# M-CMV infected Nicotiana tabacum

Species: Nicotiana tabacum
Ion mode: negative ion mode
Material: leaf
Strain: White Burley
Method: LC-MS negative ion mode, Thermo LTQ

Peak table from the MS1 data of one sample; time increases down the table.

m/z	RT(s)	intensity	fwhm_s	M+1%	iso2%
305.0	62	1.8e3	2	27	22
342.2	62	1.5e3	3	-	-
322.6	62	7.4e2	2	-	-
253.0	63	2.2e3	3	-	-
311.1	63	1.1e3	4	-	-
312.1	64	2.5e3	2	-	-
326.5	64	1.7e3	3	-	-
249.1	64	1.5e3	4	-	-
331.0	64	1.0e3	3	-	-
291.0	64	9.9e2	4	-	-
325.1	64	9.1e2	5	-	-
292.9	64	7.8e2	5	-	-
402.4	64	4.8e3	2	-	-
359.2	64	4.5e3	2	-	-
493.3	64	3.1e3	2	-	-
303.0	64	3.1e3	2	-	-
417.1	64	2.8e3	2	23	30
477.3	64	2.7e3	2	25	-
212.1	64	2.5e3	2	-	-
268.2	64	1.9e3	3	-	-
551.2	64	1.7e3	2	-	-
235.1	64	1.6e3	2	-	-
401.2	64	1.5e3	3	-	-
204.1	64	1.5e3	3	-	-
459.1	64	1.4e3	3	-	-
267.0	64	1.3e3	5	-	-
314.8	64	1.3e3	4	-	-
314.0	64	1.3e3	4	-	-
685.2	64	1.2e3	3	32	-
368.5	64	1.0e3	3	39	-
80.4	64	9.6e2	6	-	-
701.2	64	9.4e2	2	38	-
479.3	64	8.0e2	2	-	-
535.3	64	7.5e2	1	-	-
725.2	64	6.8e2	4	-	-
270.1	65	7.9e2	6	-	-
258.2	65	7.1e2	3	-	-
202.0	65	2.8e3	2	-	-
244.9	65	2.4e3	2	-	-
206.0	65	1.4e3	3	-	-
405.1	65	1.3e3	2	-	-
308.2	65	8.1e2	3	-	-
222.0	66	3.8e3	3	-	-
220.4	67	8.5e2	5	-	-
831.8	67	7.0e2	2	-	-
278.4	67	2.1e3	4	-	-
989.2	67	7.9e2	3	-	-
503.2	68	3.3e3	2	19	-
330.0	70	3.6e3	4	28	14
267.1	70	2.6e3	2	-	-
405.1	70	2.8e3	2	23	13
313.1	70	2.8e3	1	-	-
188.1	70	2.6e3	2	-	-
260.7	70	2.2e3	7	-	-
294.9	70	1.6e3	2	-	-
259.1	70	1.3e3	5	-	-
359.2	70	1.1e3	2	-	-
404.2	70	8.9e2	3	-	-
203.1	71	5.1e3	2	-	-
317.6	71	3.2e3	3	-	-
217.1	71	2.9e3	2	-	-
466.0	71	2.8e3	3	-	-
281.1	71	2.6e3	2	-	-
261.1	71	2.5e3	2	-	-
172.1	71	2.3e3	3	-	-
216.0	71	2.2e3	2	-	-
437.0	71	2.1e3	2	-	-
302.1	71	1.5e3	2	-	-
303.1	71	9.1e2	2	-	-
301.2	71	7.3e2	4	-	-
279.8	71	2.0e3	5	-	-
240.0	71	9.0e2	5	-	-
226.0	72	4.9e3	3	-	-
285.8	72	2.3e3	2	28	-
229.9	72	2.1e3	2	-	-
377.1	72	9.0e2	3	-	-
111.1	72	2.1e3	7	-	-
190.2	72	1.3e3	6	-	-
251.1	72	7.9e2	8	-	-
365.1	73	1.2e3	2	38	-
182.0	73	2.3e3	5	-	-
470.2	73	1.8e3	2	19	-
327.0	73	1.2e3	2	-	-
467.1	74	9.6e2	2	-	-
296.2	74	9.4e2	9	-	-
341.2	75	1.4e3	3	-	-
282.1	75	1.1e3	4	-	-
629.2	75	8.7e2	3	-	-
303.1	75	8.6e2	4	-	-
303.9	76	7.8e2	3	-	-
380.1	76	1.2e3	3	36	-
373.2	77	2.6e3	3	19	-
396.9	77	8.2e2	3	-	-
459.0	77	2.9e3	3	-	-
503.1	77	2.2e3	3	-	-
358.3	77	7.5e2	2	-	-
665.3	77	7.4e2	3	34	-
173.1	78	3.1e3	3	-	-
217.0	78	2.6e3	3	-	-
403.1	78	7.4e2	2	-	-
170.0	79	4.1e3	2	-	-
462.4	79	9.7e2	3	33	-
260.9	79	2.1e3	2	-	-
353.1	79	1.5e3	3	-	-
232.0	79	9.7e2	3	-	-
252.6	79	7.0e2	4	-	-
501.2	80	2.8e3	1	-	-
188.0	80	1.7e3	3	-	-
538.2	80	6.7e2	2	-	-
142.0	80	2.8e3	2	-	-
278.3	80	1.1e3	2	-	-
421.2	80	7.7e2	3	-	-
311.2	81	2.3e3	2	-	-
328.4	81	1.4e3	3	-	-
358.2	81	9.1e2	2	-	-
321.8	81	1.5e3	2	-	-
470.3	81	1.4e3	2	31	-
160.2	81	1.4e3	18	-	-
509.2	82	2.3e3	1	23	29
234.2	82	1.5e3	3	-	-
342.1	82	9.7e2	3	-	-
404.2	82	7.4e2	2	-	-
399.2	82	4.5e3	2	36	23
285.1	82	3.6e3	2	-	-
643.2	82	1.9e3	1	36	-
303.0	82	1.6e3	2	-	-
522.4	82	1.5e3	2	-	-
659.1	82	1.5e3	4	-	-
769.1	82	1.4e3	2	-	-
276.0	82	9.6e2	2	-	-
776.5	82	7.6e2	5	-	-
298.9	82	7.5e2	2	-	-
360.5	82	7.4e2	2	-	-
433.2	82	7.1e2	3	-	-
404.8	82	6.9e2	3	-	-
304.1	83	4.9e3	2	-	-
194.9	83	4.2e3	4	17	-
250.9	83	3.3e3	2	16	-
267.0	83	3.2e3	2	-	-
415.2	83	2.6e3	3	20	-
294.9	83	2.3e3	2	-	-
533.2	83	1.4e3	2	-	-
423.2	83	1.4e3	2	-	-
205.0	83	2.8e3	4	-	-
192.1	83	2.8e3	5	-	-
264.4	83	1.2e3	3	-	-
324.1	83	1.0e3	2	-	-
265.1	83	9.1e2	3	-	-
439.2	83	8.2e2	2	-	-
344.0	84	4.8e3	1	-	-
345.2	84	2.0e3	2	-	-
419.1	84	1.8e3	2	-	-
242.1	84	1.3e3	3	-	-
204.2	84	1.1e3	3	-	-
273.1	84	1.1e3	2	-	-
309.2	84	9.8e2	4	-	-
323.1	85	2.1e3	4	-	-
359.1	85	1.3e3	2	-	-
727.4	85	1.0e3	1	-	-
379.2	85	7.0e2	3	-	-
354.3	85	6.9e2	2	-	-
388.3	85	6.8e2	6	-	-
281.1	86	4.7e3	2	20	-
192.9	86	3.6e3	49	-	-
254.5	86	3.0e3	13	-	-
437.2	86	2.4e3	2	-	-
302.0	86	1.4e3	3	-	-
356.1	86	8.9e2	3	-	-
258.0	86	7.4e2	2	-	-
274.2	86	7.0e2	3	-	-
314.9	86	2.4e3	6	-	-
337.0	86	9.4e2	5	-	-
259.0	86	8.0e2	3	-	-
300.0	86	7.7e2	2	-	-
421.2	87	3.4e3	2	30	-
210.1	87	2.3e3	2	-	-
140.0	87	1.2e3	4	-	-
271.2	87	1.2e3	5	-	-
665.2	87	1.1e3	4	53	-
405.1	87	1.1e3	2	-	-
497.2	87	8.3e2	1	-	-
459.0	87	7.1e2	4	-	-
285.2	88	4.9e3	2	-	-
327.0	88	1.5e3	4	-	-
226.2	88	8.6e2	5	-	-
445.6	88	7.3e2	3	-	-
384.2	88	6.7e2	2	-	-
343.2	88	1.6e3	2	-	-
277.1	88	9.4e2	3	-	-
240.1	88	7.0e2	4	-	-
249.2	89	1.3e3	4	-	-
325.2	89	1.2e3	2	-	-
326.2	89	8.5e2	4	-	-
301.2	89	3.7e3	1	23	20
223.9	89	1.3e3	5	-	-
176.0	89	1.2e3	4	-	-
206.2	90	9.6e2	4	-	-
500.2	90	2.6e3	2	31	-
194.1	90	1.8e3	10	-	-
353.2	90	1.1e3	3	-	-
